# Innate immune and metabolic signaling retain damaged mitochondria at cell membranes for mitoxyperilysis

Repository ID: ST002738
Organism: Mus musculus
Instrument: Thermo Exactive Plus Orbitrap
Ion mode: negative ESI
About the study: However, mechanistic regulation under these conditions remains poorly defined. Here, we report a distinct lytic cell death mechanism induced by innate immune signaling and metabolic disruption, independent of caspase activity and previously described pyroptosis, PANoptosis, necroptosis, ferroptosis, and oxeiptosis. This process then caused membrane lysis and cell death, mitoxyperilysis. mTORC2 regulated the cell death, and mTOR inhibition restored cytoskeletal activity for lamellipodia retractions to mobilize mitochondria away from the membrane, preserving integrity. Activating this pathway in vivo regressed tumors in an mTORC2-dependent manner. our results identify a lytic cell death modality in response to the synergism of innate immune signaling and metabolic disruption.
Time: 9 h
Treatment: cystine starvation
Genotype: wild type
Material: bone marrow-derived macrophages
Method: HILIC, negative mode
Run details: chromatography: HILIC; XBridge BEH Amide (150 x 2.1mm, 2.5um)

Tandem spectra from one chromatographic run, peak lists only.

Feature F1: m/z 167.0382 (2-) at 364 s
Very strong [above 70% of base peak]: 167.038. Medium [10-30%]: 79.957. Weak [below 10%]: 50.889 53.192 58.010 59.962 61.588 62.378 67.231 71.736 75.438 78.919 80.965 83.522 86.766 89.559 104.551 108.996 109.742 120.449 135.637 138.858 151.526 163.046.

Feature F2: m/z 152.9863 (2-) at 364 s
Very strong [above 70% of base peak]: 120.960 152.986. Strong [30-70%]: 79.957. Medium [10-30%]: 76.970. Weak [below 10%]: 50.703 51.702 53.351 55.564 57.102 61.988 63.985 65.255 66.357 70.163 71.149 110.157 121.518 123.150 150.879 164.919.

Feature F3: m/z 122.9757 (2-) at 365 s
Very strong [above 70% of base peak]: 122.976. Strong [30-70%]: 79.957 94.981. Weak [below 10%]: 59.013 64.970.

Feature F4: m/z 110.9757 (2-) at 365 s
Very strong [above 70% of base peak]: 110.976. Medium [10-30%]: 79.957. Weak [below 10%]: 50.618 56.740 58.292 67.410 76.691 91.633 94.997 95.935 95.952 97.511 101.341 101.509 102.487 107.379 124.468.

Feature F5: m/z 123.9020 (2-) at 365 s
Very strong [above 70% of base peak]: 123.902. Weak [below 10%]: 79.957 80.957 94.434 94.981 95.984.

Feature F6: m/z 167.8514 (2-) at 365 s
Very strong [above 70% of base peak]: 167.852. Medium [10-30%]: 78.919. Weak [below 10%]: 51.175 66.494 66.572 72.733 78.178 78.578 91.633 99.628 101.906 132.867.

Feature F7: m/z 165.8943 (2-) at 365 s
Very strong [above 70% of base peak]: 80.917. Strong [30-70%]: 61.988. Medium [10-30%]: 165.895. Weak [below 10%]: 52.527 55.667 56.164 56.203 68.043 71.007 74.437 77.931 93.732 112.387 117.961 134.024 137.216 145.030 150.046 178.930.

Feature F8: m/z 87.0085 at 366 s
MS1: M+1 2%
Very strong [above 70% of base peak]: 87.009. Strong [30-70%]: 65.937 73.004.

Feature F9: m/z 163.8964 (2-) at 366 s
Very strong [above 70% of base peak]: 78.919. Strong [30-70%]: 61.988. Medium [10-30%]: 163.897. Weak [below 10%]: 56.742 59.293 60.033 61.265 61.699 61.879 72.963 74.450 92.646 117.919 144.356 159.837.

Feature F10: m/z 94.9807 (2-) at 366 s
Very strong [above 70% of base peak]: 94.981. Medium [10-30%]: 79.957. Weak [below 10%]: 51.742 55.579 57.815 59.850 67.039 68.331 68.976 76.645 76.932 80.115 91.632.

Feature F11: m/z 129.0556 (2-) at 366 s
Very strong [above 70% of base peak]: 85.029. Strong [30-70%]: 129.056. Weak [below 10%]: 50.104 50.952 55.411 56.132 56.220 57.613 58.576 60.535 64.757 85.990 92.466 113.819 123.549 134.857 139.052 145.646.

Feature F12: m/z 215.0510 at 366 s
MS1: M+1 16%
Very strong [above 70% of base peak]: 215.051. Weak [below 10%]: 51.940 102.058 110.028 121.937 124.908.

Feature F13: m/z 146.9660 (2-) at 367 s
Very strong [above 70% of base peak]: 61.988. Weak [below 10%]: 146.966.

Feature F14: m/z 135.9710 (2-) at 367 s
Very strong [above 70% of base peak]: 135.971. Weak [below 10%]: 50.157 80.965 91.632 105.960 109.942.

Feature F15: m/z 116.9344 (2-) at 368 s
Very strong [above 70% of base peak]: 99.926.

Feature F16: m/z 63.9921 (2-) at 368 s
Very strong [above 70% of base peak]: 63.992.

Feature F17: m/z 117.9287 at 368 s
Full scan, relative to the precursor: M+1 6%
Very strong [above 70% of base peak]: 117.929. Medium [10-30%]: 100.926. Weak [below 10%]: 59.999.

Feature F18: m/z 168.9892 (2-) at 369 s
Very strong [above 70% of base peak]: 168.989. Weak [below 10%]: 54.533 55.473 61.364 73.714 86.998 89.676 99.922 106.443 113.978 125.097 135.567.

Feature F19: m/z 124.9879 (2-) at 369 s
Very strong [above 70% of base peak]: 96.993 124.988. Strong [30-70%]: 81.953 96.977. Medium [10-30%]: 124.991. Weak [below 10%]: 57.834 60.070 60.328 60.417 61.988 63.860 66.624 67.187 68.130 80.998 94.258 94.981 96.960 114.879 121.287 127.750 130.930 135.819 141.278 144.391.

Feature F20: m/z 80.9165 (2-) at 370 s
Very strong [above 70% of base peak]: 80.917.

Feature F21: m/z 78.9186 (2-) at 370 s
Very strong [above 70% of base peak]: 78.919.

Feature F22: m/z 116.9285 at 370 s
Very strong [above 70% of base peak]: 116.929. Medium [10-30%]: 99.926.

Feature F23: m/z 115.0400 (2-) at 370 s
Very strong [above 70% of base peak]: 71.050. Strong [30-70%]: 115.040. Medium [10-30%]: 97.029. Weak [below 10%]: 71.013 97.932.

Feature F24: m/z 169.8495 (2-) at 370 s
Very strong [above 70% of base peak]: 169.850. Medium [10-30%]: 80.917. Weak [below 10%]: 55.248 57.670 60.156 65.881 72.833 73.397 75.726 76.033 76.158 78.293 78.301 78.688 78.919 80.362 81.082 82.267 94.798 106.088 106.820 111.059 112.959 122.486 134.865 154.491.

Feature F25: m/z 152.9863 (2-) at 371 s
Very strong [above 70% of base peak]: 120.960 152.987. Medium [10-30%]: 76.970 79.957. Weak [below 10%]: 69.507 73.710 77.253 80.965 91.633 92.680 96.960 104.900 105.723 116.686 128.992 134.676 148.983 171.337.

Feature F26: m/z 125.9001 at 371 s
Very strong [above 70% of base peak]: 125.900. Weak [below 10%]: 51.005 69.045 97.997 114.118.

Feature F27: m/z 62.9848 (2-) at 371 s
Very strong [above 70% of base peak]: 62.985. Strong [30-70%]: 62.992.

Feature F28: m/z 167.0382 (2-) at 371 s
Very strong [above 70% of base peak]: 167.038. Medium [10-30%]: 79.957. Weak [below 10%]: 51.028 53.954 55.829 74.456 74.697 74.912 76.424 78.127 80.965 88.914 108.996 111.034.

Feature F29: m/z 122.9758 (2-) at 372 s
Very strong [above 70% of base peak]: 122.976. Strong [30-70%]: 79.957 94.981. Weak [below 10%]: 59.013 64.970.

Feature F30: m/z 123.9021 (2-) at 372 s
Very strong [above 70% of base peak]: 123.902. Weak [below 10%]: 63.994 66.116 70.147 75.134 79.957 82.188 95.980 95.984 97.365 107.807.
